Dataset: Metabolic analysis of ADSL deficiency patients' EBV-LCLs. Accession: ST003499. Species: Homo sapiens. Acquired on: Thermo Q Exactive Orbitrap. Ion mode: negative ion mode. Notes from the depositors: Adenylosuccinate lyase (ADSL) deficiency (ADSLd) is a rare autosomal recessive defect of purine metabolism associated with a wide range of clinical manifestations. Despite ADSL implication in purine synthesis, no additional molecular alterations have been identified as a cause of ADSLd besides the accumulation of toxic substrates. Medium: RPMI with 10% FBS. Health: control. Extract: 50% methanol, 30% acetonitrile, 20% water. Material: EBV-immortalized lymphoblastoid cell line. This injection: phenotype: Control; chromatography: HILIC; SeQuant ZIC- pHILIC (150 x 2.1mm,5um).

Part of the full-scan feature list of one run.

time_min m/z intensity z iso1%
6.51 134.895 4.3e6 - -
6.51 92.928 1.5e6 - -
6.51 136.892 1.4e6 - -
6.53 114.056 2.2e7 1 0
6.55 115.059 1.2e6 1 8
6.59 91.022 1.5e6 - -
6.63 135.030 2.4e7 1 4
6.63 136.863 1.5e6 - -
6.63 172.830 1.4e6 - -
6.67 92.928 2.7e6 - -
6.72 96.970 2.5e7 - -
6.78 87.045 1.0e6 - -
6.80 208.935 1.5e7 1 0
6.80 209.934 1.5e6 1 14
6.82 286.912 2.7e6 - -
6.82 172.958 9.5e5 - -
6.84 96.970 2.7e7 1 1
6.84 288.909 1.2e6 - -
6.86 232.925 1.1e6 - -
6.88 94.925 2.9e6 - -
6.88 246.057 1.4e6 1 9
6.90 92.928 4.1e6 - -
6.95 134.895 2.5e6 - -
6.95 130.957 9.6e5 - -
7.01 215.033 8.6e6 1 7
7.01 132.868 5.1e6 - -
7.01 134.865 4.0e6 - -
7.03 170.833 3.7e6 - -
7.03 168.836 2.2e6 - -
7.03 172.830 1.9e6 - -
7.03 174.829 7.4e5 - -
7.05 169.834 5.9e6 - -
7.05 167.837 4.8e6 - -
7.05 171.831 3.0e6 - -
7.11 166.054 2.9e6 - -
7.16 287.052 2.4e6 1 12
7.16 84.009 7.5e5 1 5
7.20 166.054 3.1e6 - -
7.24 179.056 8.3e5 1 8
7.26 94.981 7.9e6 - -
7.26 123.902 1.3e6 - -
7.28 121.030 9.8e5 - -
7.30 94.981 7.9e6 1 1
7.30 180.067 3.9e6 1 9
7.30 91.022 1.9e6 - -
7.32 93.035 3.7e6 - -
7.37 120.067 9.8e5 1 5
7.45 94.981 8.7e6 - -
7.45 135.030 2.8e6 - -
7.47 84.009 7.5e5 - -
7.51 123.902 1.2e6 - -
7.56 96.970 8.8e5 - -
7.56 84.009 7.4e5 - -
7.60 91.022 2.1e6 - -
7.60 138.020 9.9e5 - -
7.62 93.035 3.8e6 - -
7.62 157.037 7.3e5 1 7
7.68 167.021 1.1e6 1 6
7.74 166.054 3.3e6 - -
7.77 87.045 1.4e6 - -
7.83 165.040 1.9e6 1 5
7.83 84.009 7.4e5 - -
7.87 166.054 3.5e6 - -
7.87 121.030 1.0e6 - -
7.91 84.009 7.8e5 1 5
7.95 102.056 1.2e6 - -
8.04 164.039 1.5e6 - -
8.04 121.030 9.3e5 - -
8.08 181.072 4.4e6 1 7
8.10 95.976 7.4e5 - -
8.12 94.981 9.3e6 - -
8.14 166.054 3.5e6 - -
8.14 87.045 1.5e6 - -
8.21 93.035 3.8e6 - -
8.21 91.022 1.9e6 - -
8.21 84.009 7.8e5 - -
8.25 143.108 1.3e6 - -
8.27 245.043 3.8e6 1 7
8.27 121.030 8.8e5 - -
8.29 94.981 9.3e6 - -
8.33 123.902 1.0e6 - -
8.40 94.981 8.8e6 - -
8.42 121.030 9.2e5 - -
8.44 166.054 3.9e6 - -
8.46 94.981 9.1e6 - -
8.48 100.986 2.0e6 - -
8.50 84.009 8.2e5 - -
8.63 94.981 9.5e6 - -
8.63 172.958 3.9e6 - -
8.63 123.902 1.0e6 - -
8.67 166.054 3.9e6 - -
8.73 94.981 9.2e6 - -
8.73 195.051 5.1e6 1 6
8.73 84.009 8.7e5 - -
8.78 166.054 9.8e6 1 5
8.78 169.098 2.1e6 1 9
8.78 132.868 1.8e6 - -
8.78 248.973 1.3e6 - -
8.78 121.030 1.1e6 - -
8.78 239.140 1.1e6 1 14
8.78 134.865 1.0e6 - -
8.78 215.033 7.6e5 - -
8.84 87.045 1.4e6 - -
8.92 84.009 8.7e5 - -
8.97 89.024 1.6e6 - -
9.03 298.115 2.3e6 1 11
9.03 292.017 1.3e6 - -
9.05 118.051 1.6e7 - -
9.07 93.035 3.7e6 - -
9.09 91.022 1.8e6 - -
9.15 91.022 1.8e6 - -
9.18 166.054 3.4e6 - -
9.18 87.045 1.4e6 - -
9.24 124.007 7.8e7 1 0
9.24 249.022 2.1e6 1 5
9.24 91.022 1.9e6 1 4
9.24 125.011 1.8e6 - -
9.24 84.009 9.0e5 - -
9.26 271.004 2.5e6 1 4
9.26 164.000 9.7e5 - -
9.28 297.973 2.0e6 - -
9.28 304.071 1.2e6 - -
9.32 143.108 1.2e6 - -
9.43 91.022 1.9e6 - -
9.43 84.009 9.0e5 - -
9.45 100.986 1.9e6 - -
9.45 88.040 9.4e5 - -
9.47 166.054 3.6e6 - -
9.49 94.981 9.6e6 - -
9.49 128.035 9.6e5 1 7
9.51 130.051 2.5e7 1 0
9.51 310.115 2.3e6 1 13
9.51 91.022 1.9e6 - -
9.51 131.054 1.4e6 1 12
9.51 304.016 1.0e6 - -
9.55 88.040 3.7e6 - -
9.57 84.009 9.6e5 1 4
9.59 170.997 8.6e5 - -
9.63 88.040 4.4e6 1 3
9.65 130.062 1.0e6 1 5
9.65 138.020 9.1e5 - -
9.68 87.045 1.4e6 - -
9.72 154.062 6.5e6 1 7
9.72 171.006 1.6e6 1 4
9.76 94.981 1.1e7 - -
9.78 318.096 3.4e6 1 10
9.78 171.006 1.9e6 1 3
9.78 91.022 1.8e6 - -
9.80 94.981 1.1e7 - -
9.80 93.035 3.4e6 - -
9.82 87.045 1.4e6 - -
9.82 138.020 9.7e5 - -
9.86 84.009 9.4e5 - -
9.89 94.981 1.1e7 - -
9.89 108.013 1.5e6 1 2
9.97 172.958 4.4e6 - -
9.99 87.045 1.3e6 - -
10.01 102.056 1.3e6 - -
10.03 84.009 1.0e6 - -
10.07 87.045 1.4e6 - -
10.10 319.027 1.4e6 1 14
10.10 168.043 8.2e5 - -
10.12 91.022 2.0e6 - -
10.16 145.062 2.1e8 1 6
10.16 115.077 2.0e6 - -
10.18 113.036 1.6e6 - -
10.20 313.113 6.9e6 1 12
10.20 167.044 6.0e6 1 5
10.20 291.131 4.1e6 1 11
10.20 93.035 3.9e6 - -
10.20 481.165 1.2e6 1 20
10.20 125.036 7.7e5 - -
10.22 127.051 8.2e6 1 6
10.22 128.035 4.7e6 - -
10.22 146.059 1.7e6 1 5
10.22 145.068 1.6e6 - -
10.22 123.902 1.3e6 - -
10.22 145.046 7.8e5 - -
10.26 114.020 1.9e6 - -
10.26 145.043 7.7e5 - -
10.28 131.046 3.8e7 1 4
10.28 299.097 2.7e6 1 11
10.28 277.115 1.1e6 1 13
10.28 153.028 9.2e5 - -
10.30 113.036 3.4e6 1 4
10.37 166.054 3.0e6 - -
10.43 100.986 2.3e6 - -
10.45 96.970 7.1e5 - -
10.47 172.958 3.8e6 - -
10.49 121.030 1.0e6 - -
10.51 74.025 7.8e5 - -
10.54 170.997 7.8e5 - -
10.56 346.056 8.7e6 1 10
10.56 104.035 4.5e6 - -
10.58 161.045 4.5e6 1 8
10.58 91.022 1.9e6 - -
10.58 147.030 7.8e5 - -
10.60 218.067 1.1e7 1 8
10.62 328.059 2.1e6 1 12
10.62 272.089 7.2e5 - -
10.64 146.046 2.3e8 - -
10.64 306.077 1.0e8 1 10
10.64 152.535 1.9e6 2 10
10.64 613.161 7.8e5 1 28
10.66 74.025 2.0e6 1 2
10.66 89.024 1.4e6 - -
10.68 93.035 3.2e6 - -
10.68 87.045 1.4e6 - -
10.72 146.046 3.1e8 1 6
10.72 128.035 1.9e7 1 6
10.72 102.056 1.8e7 1 4
10.72 168.028 6.4e6 1 6
10.72 315.081 4.1e6 1 13
10.72 147.043 1.2e6 - -
10.74 188.056 4.9e6 1 7
10.74 662.103 3.2e6 1 27
10.74 540.054 1.2e6 1 17
10.77 175.025 8.5e5 - -
10.79 146.041 1.3e6 - -
10.79 337.063 8.9e5 1 17
10.79 231.062 8.3e5 - -
10.79 146.062 7.5e5 - -
10.83 87.045 1.4e6 - -
10.83 204.051 1.1e6 1 10
10.83 121.041 9.4e5 - -
10.85 214.049 4.8e6 1 5
10.85 84.009 1.1e6 - -
10.85 147.030 9.1e5 - -
10.87 94.981 1.1e7 - -
10.89 91.022 1.9e6 1 3
10.91 172.958 2.9e6 - -
10.91 166.054 2.4e6 - -
10.91 96.970 7.7e5 - -
10.93 94.981 1.1e7 - -
10.93 100.986 2.2e6 - -
10.96 88.040 1.8e6 - -
10.96 194.906 1.8e6 - -
10.96 84.009 1.2e6 - -
10.96 143.108 1.2e6 - -
10.96 121.030 1.1e6 - -
10.96 115.004 8.3e5 - -
10.96 116.929 7.7e5 - -
10.96 121.041 7.4e5 1 9
10.98 133.034 3.9e6 - -
10.98 165.019 1.2e6 - -
11.00 287.050 1.8e6 1 10
11.02 103.999 7.6e5 - -
11.04 132.030 1.0e8 1 0
11.04 96.970 6.0e6 - -
11.04 133.034 4.7e6 1 2
11.04 154.012 2.3e6 1 5
11.06 174.041 1.3e7 1 7
11.06 88.040 2.6e6 1 4
11.06 114.020 9.0e5 1 6
11.08 115.004 1.4e6 1 4
11.08 147.030 1.2e6 - -
11.10 154.027 1.1e6 - -
11.10 123.902 9.3e5 - -
11.12 96.970 1.1e7 - -
11.12 84.009 1.2e6 1 4
11.14 244.059 1.9e7 1 6
11.14 182.059 8.5e6 1 5
11.14 101.061 2.5e6 - -
11.14 152.012 1.4e6 1 4
11.14 122.985 1.3e6 - -
11.14 78.959 1.0e6 - -
11.14 228.064 1.0e6 1 7
11.23 169.098 1.6e6 - -
11.23 143.108 1.1e6 - -
11.25 94.981 1.2e7 - -
11.25 145.062 1.2e6 1 7
11.31 94.981 1.2e7 - -
11.31 341.109 2.1e6 1 15
11.33 300.049 7.7e5 1 11
11.35 172.958 4.8e6 - -
11.35 166.015 2.5e6 1 8
11.35 122.025 1.2e6 1 5
11.44 84.009 1.1e6 - -
11.46 90.971 8.4e5 - -
11.48 117.019 1.0e7 1 4
11.48 87.045 1.3e6 - -
11.50 94.981 1.2e7 - -
11.50 91.022 1.8e6 - -
11.54 100.986 2.6e6 - -
11.54 323.029 1.3e6 1 11
11.56 147.030 8.7e6 1 6
11.56 129.019 1.1e6 1 6
11.65 179.056 3.8e7 1 7
11.65 359.120 2.3e6 1 12
11.65 115.077 1.9e6 - -
11.65 161.046 1.1e6 1 8
11.65 215.033 9.6e5 1 9
11.67 145.014 1.6e7 1 6
11.67 101.024 4.7e6 1 5
11.67 91.022 1.9e6 - -
11.69 606.075 1.9e7 1 20
11.69 302.534 2.8e6 2 20
11.69 628.057 1.9e6 1 21
11.71 210.029 1.4e6 1 4
11.71 87.045 1.3e6 - -
11.79 116.929 9.2e5 - -
11.82 194.906 1.6e6 - -
11.84 94.981 1.1e7 - -
11.90 347.040 1.9e6 1 12
11.90 91.022 1.8e6 - -
11.92 90.971 9.5e5 - -
11.96 140.012 6.1e6 1 2
11.96 333.060 2.0e6 1 10
11.98 96.970 1.7e7 - -
11.98 94.981 9.0e6 - -
12.01 191.020 1.2e6 - -
12.01 118.952 7.4e5 - -
12.03 78.959 4.5e6 - -
12.03 196.895 3.7e6 - -
12.03 91.022 1.9e6 - -
12.05 194.937 7.9e5 - -
12.07 143.108 1.2e6 - -
12.09 89.024 1.6e6 - -
12.11 96.970 1.8e8 1 0
12.11 523.999 9.5e5 1 14
12.13 133.014 1.4e8 1 5
12.13 115.004 1.1e7 1 4
12.13 230.991 2.1e6 - -
12.13 118.952 1.4e6 - -
12.13 87.045 1.2e6 - -
12.13 194.937 7.6e5 - -
12.15 426.023 9.0e6 1 11
12.17 115.076 1.9e6 - -
12.17 414.846 1.8e6 1 7
12.17 198.918 8.6e5 - -
12.17 259.022 8.0e5 - -
12.20 96.970 1.7e8 1 0
12.20 84.009 1.5e6 - -
12.24 176.936 3.3e7 - -
12.24 78.959 1.3e7 - -
12.24 174.947 7.4e6 - -
12.24 93.035 3.5e6 - -
12.24 334.880 2.5e6 - -
12.24 412.883 2.1e6 - -
12.24 96.961 1.2e6 - -
12.24 488.878 8.7e5 - -
12.26 194.946 8.2e7 - -
12.26 292.924 2.2e7 1 1
12.26 216.928 4.4e6 - -
12.26 390.901 3.2e6 - -
12.26 314.906 3.0e6 - -
12.26 101.061 2.4e6 - -
12.26 118.952 1.5e6 - -
12.26 87.045 1.4e6 - -
12.26 196.951 1.3e6 - -
12.26 158.925 9.4e5 - -
12.26 510.860 7.6e5 - -
12.26 96.979 7.2e5 - -
12.28 512.823 1.8e6 1 7
12.28 96.966 1.2e6 - -
12.28 236.903 1.1e6 - -
12.28 610.801 7.2e5 - -
12.30 91.022 2.0e6 - -
12.30 445.054 1.6e6 1 14
12.32 96.970 1.6e8 - -
12.32 254.913 6.0e6 - -
12.32 115.076 1.8e6 - -
12.36 128.035 1.7e6 1 7
12.39 168.991 3.6e6 1 3
12.41 100.986 1.6e6 - -
12.41 136.962 1.1e6 - -
12.41 266.968 1.0e6 - -
12.49 96.960 1.9e6 - -
12.51 565.048 1.2e7 1 17
12.53 282.020 8.9e5 2 22
12.55 84.009 1.4e6 - -
12.55 87.045 1.4e6 - -
12.60 157.123 1.2e6 - -
12.66 96.961 4.1e6 - -
12.68 194.937 1.7e6 - -
12.68 89.024 1.5e6 - -
12.70 196.895 9.0e6 1 0
12.70 94.981 5.4e6 - -
12.70 197.895 1.0e6 1 11
12.72 114.056 7.1e5 1 4
12.74 168.981 3.2e6 1 4
12.74 84.009 1.3e6 - -
12.81 259.022 9.0e5 1 6
12.83 96.960 4.7e6 - -
12.83 138.020 9.1e5 - -
12.85 200.986 2.7e6 1 8
12.85 89.025 1.2e6 - -
12.87 402.995 2.7e6 1 9
12.91 94.981 5.2e6 - -
12.91 184.986 2.0e6 1 3
12.95 170.997 7.2e5 - -
12.99 96.970 2.9e7 - -
13.08 505.989 8.0e6 1 12
13.08 138.971 1.2e6 - -
13.08 527.955 7.7e5 1 27
13.14 89.024 1.2e6 - -
13.21 91.022 1.8e6 - -
13.21 85.030 7.7e5 - -
13.23 121.030 8.5e5 - -
13.25 96.970 1.6e7 - -
